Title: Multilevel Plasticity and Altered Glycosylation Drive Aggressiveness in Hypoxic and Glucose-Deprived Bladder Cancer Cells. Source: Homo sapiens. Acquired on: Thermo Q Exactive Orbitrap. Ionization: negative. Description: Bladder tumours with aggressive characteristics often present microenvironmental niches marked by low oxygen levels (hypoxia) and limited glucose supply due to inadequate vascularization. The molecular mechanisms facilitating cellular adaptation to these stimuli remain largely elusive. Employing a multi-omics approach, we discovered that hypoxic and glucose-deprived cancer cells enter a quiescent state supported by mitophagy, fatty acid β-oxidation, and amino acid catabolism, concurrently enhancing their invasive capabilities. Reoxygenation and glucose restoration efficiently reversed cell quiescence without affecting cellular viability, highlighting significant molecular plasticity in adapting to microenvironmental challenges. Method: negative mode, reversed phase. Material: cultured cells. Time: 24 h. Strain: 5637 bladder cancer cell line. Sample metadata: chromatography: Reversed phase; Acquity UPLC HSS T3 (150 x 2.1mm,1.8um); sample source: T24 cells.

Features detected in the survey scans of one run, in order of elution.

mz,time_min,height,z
163.0255,11.56,7.6e4,-
148.0255,11.56,6.9e4,-
125.9327,11.56,6.9e4,-
195.0696,11.56,6.6e4,-
850.6009,11.56,6.4e4,-
146.9867,11.56,5.5e4,-
112.0143,11.56,5.0e4,-
73.9694,11.56,4.8e4,-
112.9982,11.58,4.9e5,-
819.5538,11.58,4.5e5,1
180.0333,11.58,4.2e5,-
123.0191,11.58,3.7e5,-
148.0144,11.58,2.4e5,-
98.9480,11.58,2.2e5,-
124.9542,11.58,2.2e5,-
84.9895,11.58,2.1e5,-
161.0100,11.58,2.0e5,-
191.8921,11.58,1.8e5,-
85.0032,11.58,1.6e5,-
184.0374,11.58,1.5e5,-
235.9956,11.58,1.4e5,-
197.9211,11.58,1.4e5,-
867.5540,11.58,1.4e5,1
248.9872,11.58,1.3e5,-
137.9660,11.58,1.2e5,-
160.0146,11.58,1.2e5,-
188.0211,11.58,1.0e5,-
175.0258,11.58,9.3e4,-
248.9844,11.58,8.7e4,-
194.9885,11.58,7.8e4,-
171.9001,11.58,6.9e4,-
164.9859,11.58,6.6e4,-
94.0117,11.58,5.7e4,-
226.8251,11.58,5.6e4,-
203.0328,11.58,5.5e4,-
138.9699,11.58,5.0e4,-
128.0093,11.58,5.0e4,-
136.9985,11.61,5.4e5,-
162.9818,11.61,3.2e5,-
222.8561,11.61,2.8e5,-
